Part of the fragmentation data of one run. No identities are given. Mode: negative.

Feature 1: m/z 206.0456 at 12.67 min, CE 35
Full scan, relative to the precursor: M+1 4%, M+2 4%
strong (>30%): 166.0530
medium (5-30%): 79.9557 118.0288 188.9385
weak (<5%): 74.9925

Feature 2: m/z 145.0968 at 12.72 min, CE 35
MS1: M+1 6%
strong (>30%): 145.0968
medium (5-30%): 56.9944
weak (<5%): 60.9915 83.0487 99.0800 100.9244 100.9840 101.0592 101.9226 102.0546 128.0698

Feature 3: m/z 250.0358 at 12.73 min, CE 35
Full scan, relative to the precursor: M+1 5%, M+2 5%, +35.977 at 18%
strong (>30%): 166.0530

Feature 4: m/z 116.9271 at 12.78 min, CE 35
strong (>30%): 116.9270
medium (5-30%): 99.9242
weak (<5%): 60.9917 72.9682 73.0280 100.9243

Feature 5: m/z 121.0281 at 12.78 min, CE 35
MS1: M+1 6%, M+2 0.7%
strong (>30%): 94.9915 121.0280
medium (5-30%): 93.0331
weak (<5%): 79.9508

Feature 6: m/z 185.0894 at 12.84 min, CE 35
strong (>30%): 114.9567
medium (5-30%): 122.9665 135.9436 140.9766 145.0967 181.0583
weak (<5%): 60.9915 115.9603

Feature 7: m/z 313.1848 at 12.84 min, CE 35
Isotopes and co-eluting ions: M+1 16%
strong (>30%): 145.0967
medium (5-30%): 116.9273
weak (<5%): 60.9917 131.0807 188.9366 216.7704

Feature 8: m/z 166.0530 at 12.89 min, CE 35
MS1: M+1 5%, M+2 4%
strong (>30%): 79.9558 166.0529
medium (5-30%): 68.9943
weak (<5%): 60.9916 80.9636 122.9660 140.9761

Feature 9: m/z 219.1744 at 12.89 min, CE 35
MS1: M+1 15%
strong (>30%): 219.1745
weak (<5%): 219.0821 219.1398 219.2200 219.2541

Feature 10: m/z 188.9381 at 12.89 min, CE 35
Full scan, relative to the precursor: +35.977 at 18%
strong (>30%): 56.9944 188.9381
medium (5-30%): 59.9839 102.0543 113.0203 114.9633 148.9611

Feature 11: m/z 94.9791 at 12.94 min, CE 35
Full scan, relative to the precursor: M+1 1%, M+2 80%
strong (>30%): 76.9686 94.9791

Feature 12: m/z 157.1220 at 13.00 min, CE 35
strong (>30%): 90.9698 157.1220
medium (5-30%): 74.9922 113.0593
weak (<5%): 78.9574 116.9271 133.0168 138.9086

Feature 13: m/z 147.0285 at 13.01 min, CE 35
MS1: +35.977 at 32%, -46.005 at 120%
strong (>30%): 85.0280 87.0073 147.0279
medium (5-30%): 60.8872

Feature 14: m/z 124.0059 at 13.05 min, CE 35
strong (>30%): 79.9560 124.0060

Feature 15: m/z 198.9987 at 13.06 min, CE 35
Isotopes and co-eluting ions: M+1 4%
strong (>30%): 128.9954
medium (5-30%): 58.9924 68.9943 146.9860
weak (<5%): 180.9558

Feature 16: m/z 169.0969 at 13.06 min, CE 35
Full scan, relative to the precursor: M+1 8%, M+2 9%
strong (>30%): 169.0967
medium (5-30%): 71.0125 125.0956 140.0706 142.1221
weak (<5%): 82.9450 133.1190

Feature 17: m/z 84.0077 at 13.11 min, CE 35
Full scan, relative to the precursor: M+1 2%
strong (>30%): 63.5329 68.1286

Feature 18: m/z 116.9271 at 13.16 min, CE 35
strong (>30%): 116.9270
medium (5-30%): 99.9243
weak (<5%): 59.0123 60.9917 72.9681 73.0280

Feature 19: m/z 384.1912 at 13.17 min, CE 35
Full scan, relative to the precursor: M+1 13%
strong (>30%): 131.0811 173.1030
medium (5-30%): 156.0768 166.0533
weak (<5%): 78.0693 178.0584 195.0852

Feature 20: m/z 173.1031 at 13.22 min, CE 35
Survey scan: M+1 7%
strong (>30%): 131.0811
weak (<5%): 132.0847 154.9586 173.1030

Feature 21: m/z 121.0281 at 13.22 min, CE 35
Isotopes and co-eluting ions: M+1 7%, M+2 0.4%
strong (>30%): 94.9916 121.0280
medium (5-30%): 93.0330

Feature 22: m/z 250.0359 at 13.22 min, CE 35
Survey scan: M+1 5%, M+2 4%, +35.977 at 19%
strong (>30%): 166.0530
weak (<5%): 79.9560

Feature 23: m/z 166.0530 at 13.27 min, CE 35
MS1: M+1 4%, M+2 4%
strong (>30%): 79.9558 166.0529
medium (5-30%): 68.9943
weak (<5%): 60.9915 80.9636 122.9661 140.9767

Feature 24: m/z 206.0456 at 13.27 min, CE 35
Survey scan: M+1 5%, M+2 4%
strong (>30%): 166.0530
medium (5-30%): 79.9558 118.0285
weak (<5%): 56.9944 74.9923

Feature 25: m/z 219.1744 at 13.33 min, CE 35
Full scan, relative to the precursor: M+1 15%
strong (>30%): 219.1746
weak (<5%): 219.0788 219.1172 219.1309 219.2595

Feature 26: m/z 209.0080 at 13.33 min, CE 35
strong (>30%): 165.0179 169.0967
medium (5-30%): 61.9167 87.0073 121.0276 192.0743

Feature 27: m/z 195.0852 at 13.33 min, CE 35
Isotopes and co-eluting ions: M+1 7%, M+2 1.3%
strong (>30%): 178.0585
medium (5-30%): 154.9587 176.8939
weak (<5%): 131.0806 148.0482

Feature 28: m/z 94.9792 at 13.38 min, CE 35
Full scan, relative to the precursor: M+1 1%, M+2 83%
strong (>30%): 76.9685 94.9791

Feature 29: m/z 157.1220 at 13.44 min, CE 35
strong (>30%): 90.9699 157.1221
medium (5-30%): 113.0591
weak (<5%): 74.9922

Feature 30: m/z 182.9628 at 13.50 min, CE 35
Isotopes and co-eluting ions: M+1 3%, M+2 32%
strong (>30%): 112.9597
medium (5-30%): 182.9639
weak (<5%): 112.9845

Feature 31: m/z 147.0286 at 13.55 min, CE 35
strong (>30%): 87.0072 103.9185 114.0168 147.0280

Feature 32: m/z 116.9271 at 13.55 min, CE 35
strong (>30%): 116.9271
medium (5-30%): 60.9917 73.0280 99.9243
weak (<5%): 59.0123 72.9682 74.9922 80.0278 99.0072 100.9244

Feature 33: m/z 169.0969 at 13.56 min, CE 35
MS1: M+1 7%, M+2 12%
strong (>30%): 169.0968
medium (5-30%): 71.0123 125.0956
weak (<5%): 60.0483

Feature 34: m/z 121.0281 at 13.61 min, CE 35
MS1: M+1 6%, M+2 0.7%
strong (>30%): 94.9915 121.0280
medium (5-30%): 93.0332
weak (<5%): 108.0200

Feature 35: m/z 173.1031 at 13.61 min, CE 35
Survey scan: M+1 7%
strong (>30%): 131.0810 154.9587
medium (5-30%): 90.9699 154.9461 173.1030
weak (<5%): 155.9586

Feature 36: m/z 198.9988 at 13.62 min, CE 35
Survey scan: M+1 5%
strong (>30%): 128.9954
medium (5-30%): 58.9925 68.9943 146.9863
weak (<5%): 154.9586 180.9414 180.9553

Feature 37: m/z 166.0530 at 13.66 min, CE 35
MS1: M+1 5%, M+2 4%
strong (>30%): 79.9558 166.0529
medium (5-30%): 68.9943
weak (<5%): 80.9636 122.9661 140.9764

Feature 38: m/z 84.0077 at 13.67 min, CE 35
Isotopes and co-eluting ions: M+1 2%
strong (>30%): 59.7401 62.9423 78.0809 78.1662

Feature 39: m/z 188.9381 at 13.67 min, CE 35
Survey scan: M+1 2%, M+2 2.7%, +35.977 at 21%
strong (>30%): 56.9944 188.9381
medium (5-30%): 59.9838 114.9635 148.9610 162.9587
weak (<5%): 57.9620 63.8952 74.9922 101.9617 176.0595

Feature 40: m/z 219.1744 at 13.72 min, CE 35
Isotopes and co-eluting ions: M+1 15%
strong (>30%): 219.1746
weak (<5%): 78.9575

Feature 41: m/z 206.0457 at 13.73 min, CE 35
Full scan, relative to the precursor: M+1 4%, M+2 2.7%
strong (>30%): 166.0530
medium (5-30%): 74.9924 79.9557 188.9381

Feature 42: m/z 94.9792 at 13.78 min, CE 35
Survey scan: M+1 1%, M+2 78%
strong (>30%): 76.9686 94.9791

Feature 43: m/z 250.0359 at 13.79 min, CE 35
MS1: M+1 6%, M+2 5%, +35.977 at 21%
strong (>30%): 166.0530
weak (<5%): 79.9559

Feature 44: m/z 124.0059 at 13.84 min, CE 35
strong (>30%): 124.0062
medium (5-30%): 56.9945 101.1335 116.1359 119.0925

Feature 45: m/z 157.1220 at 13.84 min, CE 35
strong (>30%): 90.9698 157.1222
medium (5-30%): 113.0593
weak (<5%): 74.9922 78.9575

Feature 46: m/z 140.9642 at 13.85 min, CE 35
strong (>30%): 74.9923
medium (5-30%): 75.9931
weak (<5%): 56.9943

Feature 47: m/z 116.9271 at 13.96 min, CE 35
strong (>30%): 116.9270
medium (5-30%): 60.9917 73.0281 99.9243
weak (<5%): 72.9682 74.9924

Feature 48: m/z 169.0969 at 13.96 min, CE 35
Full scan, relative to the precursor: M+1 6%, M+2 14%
strong (>30%): 169.0970
medium (5-30%): 78.9576 125.0960 142.1224
weak (<5%): 57.9444

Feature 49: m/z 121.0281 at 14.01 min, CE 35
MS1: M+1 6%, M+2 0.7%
strong (>30%): 94.9915 121.0280
medium (5-30%): 93.0332
weak (<5%): 58.9703 67.0374

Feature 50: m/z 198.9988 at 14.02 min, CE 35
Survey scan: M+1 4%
strong (>30%): 128.9954
medium (5-30%): 58.9924 68.9943 146.9864 154.9593
weak (<5%): 78.9577 130.9915 176.9410 180.9543

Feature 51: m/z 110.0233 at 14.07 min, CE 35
strong (>30%): 53.2837 53.3846 59.8460 62.2074 91.2394 91.2992 100.2634

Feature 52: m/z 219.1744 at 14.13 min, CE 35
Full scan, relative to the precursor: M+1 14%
strong (>30%): 219.1745
weak (<5%): 219.0905 219.1330 219.1389 219.2195 219.2503 219.2725

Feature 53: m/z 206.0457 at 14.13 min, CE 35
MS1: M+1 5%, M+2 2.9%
strong (>30%): 166.0531
medium (5-30%): 74.9925 79.9558
weak (<5%): 140.9642 188.9386

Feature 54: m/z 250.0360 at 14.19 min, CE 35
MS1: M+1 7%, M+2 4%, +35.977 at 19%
strong (>30%): 166.0530

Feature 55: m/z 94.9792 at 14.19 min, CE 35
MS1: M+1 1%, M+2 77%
strong (>30%): 76.9685 94.9791

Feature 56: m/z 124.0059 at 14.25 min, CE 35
strong (>30%): 51.4267 57.6544 79.9559 124.0059

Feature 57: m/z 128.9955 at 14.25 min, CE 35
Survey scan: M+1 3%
strong (>30%): 58.9924 68.9943 128.9954
medium (5-30%): 85.0278
weak (<5%): 59.0124

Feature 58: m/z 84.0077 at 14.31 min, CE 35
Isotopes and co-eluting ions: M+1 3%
strong (>30%): 50.2509 52.4494 55.5738 63.4699 74.3954 77.2124

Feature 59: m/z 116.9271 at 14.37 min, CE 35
strong (>30%): 116.9271
medium (5-30%): 60.9917 73.0280 99.9244
weak (<5%): 59.0124 71.0484 72.9683 74.9923 92.9635 99.0068

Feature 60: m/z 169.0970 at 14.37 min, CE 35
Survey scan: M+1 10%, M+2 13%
strong (>30%): 169.0970
medium (5-30%): 61.0433 71.0123 78.9574 125.0956 141.0912 142.1223

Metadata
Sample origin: Mus musculus
MS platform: Thermo Q Exactive Orbitrap
Sample: health: diabetic pregnancy (hyperglycemic); genotype: Akita diabetic dam; time: embryonic day 12; treatment: 13C-glucose infusion of dam for 3 hours; material: fetal heart; chromatography: HILIC; SeQuant ZIC-HILIC (150 x 2.1mm,5um)
Title: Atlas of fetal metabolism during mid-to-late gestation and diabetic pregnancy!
